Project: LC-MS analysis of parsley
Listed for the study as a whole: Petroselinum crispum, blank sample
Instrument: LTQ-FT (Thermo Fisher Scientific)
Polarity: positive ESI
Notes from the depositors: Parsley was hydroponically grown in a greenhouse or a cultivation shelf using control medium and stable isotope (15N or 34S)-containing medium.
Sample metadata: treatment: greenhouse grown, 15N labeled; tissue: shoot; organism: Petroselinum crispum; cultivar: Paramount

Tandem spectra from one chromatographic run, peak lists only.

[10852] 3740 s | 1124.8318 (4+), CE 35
(415.111,29)
(523.289,22)
(564.001,28)
(599.628,27)
(642.885,28)
(648.849,29)
(656.640,136)
(657.564,87)
(704.617,40)
(705.573,34)
(712.987,82)
(713.803,299)
(714.531,122)
(870.143,62)
(1023.063,46)
(1023.719,231)
(1199.151,32)
(1310.670,23)
(1377.977,60)
(1378.987,80)
(1379.823,33)
(1426.004,34)
(1426.962,35)
(1427.734,66)
(1533.100,24)
(1534.600,999)
(1535.548,630)
(1591.920,82)

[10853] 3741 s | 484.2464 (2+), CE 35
(236.985,20)
(243.047,29)
(261.155,17)
(262.557,16)
(263.875,61)
(335.561,42)
(336.302,136)
(347.619,17)
(354.076,45)
(383.215,24)
(389.319,22)
(393.910,49)
(394.514,20)
(403.075,999)
(403.793,23)
(424.235,19)
(426.381,17)
(442.957,23)
(454.435,28)
(466.044,151)
(466.912,34)
(474.714,19)
(475.347,35)
(544.274,70)
(545.431,64)
(753.360,18)
(804.366,99)
(805.369,354)

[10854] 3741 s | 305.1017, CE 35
(203.045,999)
(287.280,16)

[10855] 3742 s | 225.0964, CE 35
(108.978,25)
(121.089,21)
(122.860,18)
(126.876,33)
(137.034,40)
(147.009,91)
(148.992,43)
(151.059,42)
(153.173,27)
(153.985,17)
(161.111,21)
(163.090,35)
(165.072,115)
(166.997,35)
(169.046,36)
(176.943,23)
(179.114,195)
(180.980,40)
(183.016,102)
(183.947,253)
(189.125,140)
(193.190,23)
(195.152,34)
(197.096,196)
(207.086,999)
(208.149,93)
(209.100,342)
(211.101,22)

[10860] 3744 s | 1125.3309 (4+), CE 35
(590.705,51)
(599.435,47)
(600.510,85)
(656.560,111)
(657.372,165)
(704.688,57)
(705.378,81)
(713.094,147)
(714.121,422)
(715.079,69)
(869.617,45)
(870.525,69)
(1023.345,65)
(1024.178,321)
(1025.108,45)
(1061.834,64)
(1378.693,116)
(1379.650,116)
(1426.632,91)
(1427.803,129)
(1428.732,54)
(1503.565,46)
(1534.476,239)
(1535.082,999)
(1535.702,723)
(1536.340,381)
(1592.169,53)
(1593.019,49)

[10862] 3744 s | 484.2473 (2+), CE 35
(261.148,35)
(263.863,24)
(294.257,15)
(309.212,30)
(335.381,49)
(336.263,68)
(361.883,25)
(378.130,16)
(384.287,21)
(394.387,29)
(403.104,999)
(424.464,18)
(427.307,16)
(429.622,20)
(448.351,69)
(453.121,35)
(457.282,18)
(465.797,117)
(466.456,49)
(467.375,21)
(471.316,15)
(544.394,49)
(545.262,46)
(601.523,17)
(655.636,16)
(709.925,16)
(804.332,102)
(805.384,141)

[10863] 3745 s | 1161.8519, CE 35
(629.636,76)
(722.596,132)
(723.556,103)
(771.554,103)
(779.955,278)
(821.915,71)
(829.593,213)
(836.981,567)
(837.826,94)
(872.924,96)
(878.147,64)
(886.671,606)
(887.585,605)
(915.972,237)
(923.001,151)
(928.307,143)
(937.092,901)
(937.974,114)
(948.681,96)
(949.415,143)
(964.224,69)
(972.101,326)
(973.190,999)
(974.011,210)
(1006.924,70)
(1083.524,86)
(1134.676,69)
(1150.369,78)

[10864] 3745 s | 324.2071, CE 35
(212.155,35)
(268.206,999)
(306.277,12)

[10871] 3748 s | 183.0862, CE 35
(68.909,32)
(86.972,12)
(98.978,31)
(110.931,33)
(122.982,16)
(128.942,104)
(137.079,12)
(141.965,83)
(147.031,603)
(164.956,999)

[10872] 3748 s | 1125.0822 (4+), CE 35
(591.058,39)
(599.565,83)
(647.662,44)
(648.393,55)
(656.105,35)
(656.717,144)
(657.529,67)
(699.374,31)
(704.608,110)
(713.063,57)
(713.681,237)
(714.430,113)
(869.581,114)
(870.523,38)
(1023.554,101)
(1024.277,185)
(1062.089,31)
(1378.534,100)
(1379.330,139)
(1425.663,36)
(1426.661,74)
(1427.545,57)
(1503.271,48)
(1534.592,659)
(1535.279,999)
(1535.951,555)
(1591.425,65)
(1592.381,72)

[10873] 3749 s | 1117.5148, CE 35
(645.490,21)
(677.376,95)
(703.371,23)
(807.431,24)
(824.580,49)
(825.335,722)
(826.294,16)
(849.363,21)
(865.417,29)
(867.208,31)
(873.436,11)
(879.334,46)
(915.220,11)
(933.320,24)
(936.474,12)
(937.395,112)
(955.294,999)
(987.275,450)
(1041.490,42)
(1045.441,16)
(1063.476,13)
(1099.424,15)

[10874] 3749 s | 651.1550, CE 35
(271.005,999)
(272.120,905)
(314.156,11)
(385.322,11)
(402.831,30)
(404.041,33)
(432.942,28)
(434.074,78)
(476.080,36)
(500.281,12)
(502.348,38)
(519.303,452)
(520.169,779)
(562.352,16)
(565.067,44)
(566.112,55)
(608.270,17)
(616.300,11)
(633.095,15)
(634.190,56)

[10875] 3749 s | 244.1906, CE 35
(226.133,999)

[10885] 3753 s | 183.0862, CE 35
(68.929,39)
(86.939,12)
(98.990,28)
(111.007,29)
(123.009,16)
(128.962,105)
(137.014,13)
(141.994,94)
(147.026,559)
(164.932,999)

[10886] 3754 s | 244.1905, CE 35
(226.118,999)

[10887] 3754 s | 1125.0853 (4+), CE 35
(600.459,28)
(621.102,27)
(648.124,40)
(656.486,88)
(657.394,80)
(705.025,72)
(712.479,31)
(713.450,141)
(714.220,233)
(715.273,31)
(819.439,28)
(869.818,70)
(1011.440,30)
(1023.211,28)
(1023.834,215)
(1024.695,41)
(1379.047,126)
(1379.886,83)
(1426.073,60)
(1427.031,80)
(1427.912,31)
(1429.527,38)
(1534.542,630)
(1535.480,999)
(1536.626,58)
(1591.177,33)
(1592.252,86)
(1593.196,76)

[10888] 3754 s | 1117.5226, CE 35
(645.426,26)
(659.306,17)
(677.346,88)
(703.454,34)
(721.231,12)
(807.377,24)
(825.266,714)
(826.292,22)
(831.360,11)
(865.255,11)
(867.301,13)
(879.399,42)
(937.336,107)
(951.416,17)
(954.264,26)
(955.337,999)
(987.323,360)
(1041.438,49)
(1045.291,15)
(1099.592,12)

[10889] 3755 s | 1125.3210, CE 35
(543.313,35)
(585.995,34)
(590.381,61)
(599.827,169)
(648.011,71)
(656.458,130)
(657.083,328)
(659.818,34)
(678.570,34)
(699.994,47)
(701.078,36)
(704.681,82)
(705.562,150)
(713.985,999)
(715.020,195)
(717.814,33)
(746.131,42)
(795.302,32)
(869.200,57)
(870.336,115)
(871.185,39)
(918.586,37)
(1023.897,551)
(1024.697,139)
(1025.648,56)
(1048.386,35)
(1049.002,31)
(1062.124,100)

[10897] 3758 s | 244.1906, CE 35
(226.125,999)

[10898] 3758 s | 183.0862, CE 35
(68.970,41)
(99.048,25)
(111.005,28)
(122.990,13)
(128.932,102)
(137.005,15)
(141.933,82)
(146.921,565)
(164.984,999)

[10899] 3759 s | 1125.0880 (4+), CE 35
(591.465,29)
(599.571,50)
(647.518,40)
(656.430,119)
(657.264,83)
(705.284,54)
(712.982,139)
(713.945,269)
(714.984,36)
(819.928,32)
(869.618,91)
(870.394,32)
(1023.335,134)
(1023.976,171)
(1024.604,29)
(1084.928,31)
(1311.580,44)
(1378.394,55)
(1379.139,74)
(1379.819,59)
(1426.613,74)
(1427.634,44)
(1429.123,41)
(1534.309,165)
(1534.976,999)
(1535.665,646)
(1536.396,132)
(1592.313,78)

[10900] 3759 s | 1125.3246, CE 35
(543.086,72)
(586.043,51)
(590.309,55)
(599.168,43)
(599.772,173)
(600.524,157)
(647.911,87)
(656.237,294)
(657.148,811)
(704.206,55)
(704.893,119)
(705.737,194)
(713.588,999)
(714.429,724)
(746.046,64)
(763.141,60)
(767.282,65)
(869.690,267)
(870.618,129)
(953.482,52)
(961.473,50)
(1000.392,74)
(1012.431,49)
(1023.480,294)
(1024.138,585)
(1025.379,49)
(1048.206,44)
(1061.931,230)

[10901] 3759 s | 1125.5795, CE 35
(542.476,51)
(591.134,59)
(599.497,135)
(600.318,118)
(647.712,70)
(648.545,196)
(656.234,84)
(657.112,434)
(657.810,163)
(696.639,34)
(704.868,219)
(705.752,51)
(713.763,684)
(714.524,999)
(715.373,116)
(746.517,170)
(767.608,34)
(820.167,68)
(869.678,52)
(870.327,128)
(871.109,34)
(920.092,60)
(969.415,33)
(1012.032,38)
(1024.068,613)
(1025.161,54)
(1061.982,188)
(1062.832,39)

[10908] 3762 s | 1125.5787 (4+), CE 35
(599.644,40)
(600.537,25)
(648.010,40)
(656.762,87)
(657.566,87)
(705.135,59)
(713.704,176)
(714.305,162)
(714.950,85)
(870.034,45)
(870.763,31)
(919.630,20)
(1024.160,218)
(1025.308,17)
(1062.238,20)
(1313.529,23)
(1378.843,45)
(1379.792,67)
(1380.771,23)
(1426.905,34)
(1427.898,47)
(1428.684,21)
(1503.357,40)
(1534.417,28)
(1535.084,333)
(1535.980,999)
(1537.369,20)
(1592.507,75)

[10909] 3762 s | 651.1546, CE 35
(271.053,999)
(272.049,921)
(313.164,11)
(314.198,11)
(338.048,22)
(403.182,20)
(404.223,13)
(432.771,15)
(433.986,42)
(475.132,20)
(476.214,33)
(499.293,11)
(502.030,17)
(519.261,383)
(520.114,795)
(565.122,48)
(566.074,92)
(570.690,12)
(585.585,14)
(608.203,25)
(617.264,10)
(633.036,26)
(633.976,32)

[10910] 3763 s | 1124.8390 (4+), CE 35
(540.693,29)
(585.701,46)
(598.922,45)
(599.742,101)
(620.679,36)
(647.874,78)
(655.979,101)
(657.171,225)
(690.782,44)
(699.717,40)
(704.589,102)
(705.469,81)
(713.613,415)
(714.434,226)
(819.514,39)
(869.387,33)
(870.330,49)
(1023.375,163)
(1024.116,344)
(1379.026,226)
(1426.746,110)
(1427.668,44)
(1429.085,31)
(1534.014,439)
(1534.724,999)
(1535.376,815)
(1536.323,97)
(1591.900,72)

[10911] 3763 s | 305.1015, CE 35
(202.967,999)
(287.118,18)

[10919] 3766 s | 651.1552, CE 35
(271.030,999)
(403.302,23)
(433.126,56)
(475.178,33)
(501.313,11)
(519.134,607)
(565.168,53)
(633.323,16)

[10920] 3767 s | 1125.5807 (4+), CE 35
(591.142,30)
(599.516,22)
(600.333,39)
(647.694,42)
(648.460,30)
(656.151,35)
(657.141,90)
(657.866,49)
(705.230,71)
(713.076,51)
(714.126,344)
(714.982,103)
(746.174,39)
(869.514,35)
(870.550,45)
(1024.186,232)
(1025.109,22)
(1062.177,65)
(1378.859,60)
(1379.912,138)
(1426.749,42)
(1427.758,61)
(1428.747,57)
(1486.545,30)
(1535.129,634)
(1536.079,999)
(1592.240,59)
(1592.947,46)

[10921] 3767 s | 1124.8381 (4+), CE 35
(653.808,30)
(655.630,90)
(656.451,86)
(657.343,152)
(704.130,41)
(713.361,291)
(714.197,280)
(745.733,49)
(746.535,25)
(780.124,23)
(869.828,53)
(1023.410,293)
(1024.326,54)
(1061.497,62)
(1312.259,32)
(1379.005,150)
(1379.741,66)
(1425.557,85)
(1426.636,38)
(1427.604,88)
(1428.633,116)
(1489.307,23)
(1502.751,23)
(1534.089,397)
(1534.746,999)
(1535.647,507)
(1536.798,45)
(1591.879,74)
